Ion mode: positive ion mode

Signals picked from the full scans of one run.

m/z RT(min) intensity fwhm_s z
140.998 13.08 3.4e1 11 -
243.895 13.08 2.4e1 8 -
385.307 13.08 1.9e1 4 -
526.435 13.08 1.8e1 5 -
363.317 13.08 1.1e1 5 -
115.967 13.09 2.9e1 10 -
130.969 13.09 1.1e1 4 -
682.358 13.09 9.1e0 6 -
419.258 13.09 8.6e0 4 -
264.248 13.09 7.8e0 4 -
143.961 13.10 3.1e1 4 -
128.953 13.10 2.0e1 9 -
353.286 13.10 1.4e1 4 -
178.998 13.10 9.8e0 4 -
158.962 13.11 4.2e1 4 -
890.557 13.11 1.6e1 5 -
436.260 13.11 1.2e1 5 -
550.417 13.12 1.6e1 3 -
487.353 13.12 8.6e0 5 -
468.415 13.12 8.1e0 4 -
158.967 13.12 4.9e1 16 -
575.435 13.12 1.3e1 5 -
531.408 13.13 5.0e1 9 -
114.014 13.13 8.1e0 8 -
869.500 13.14 1.4e1 5 -
926.451 13.14 1.2e1 5 -
241.886 13.15 3.0e1 3 -
223.993 13.16 2.9e1 6 -
488.172 13.16 1.2e1 6 -
111.981 13.16 7.4e0 6 -
927.442 13.16 7.1e0 5 -
141.000 13.17 3.1e1 10 -
917.532 13.17 2.4e1 2 -
457.237 13.17 2.1e1 6 -
241.889 13.17 2.5e1 6 -
457.245 13.17 2.0e1 6 -
550.421 13.17 9.1e0 4 -
491.282 13.18 3.0e1 5 -
492.170 13.18 1.7e1 6 -
269.178 13.18 1.2e1 5 -
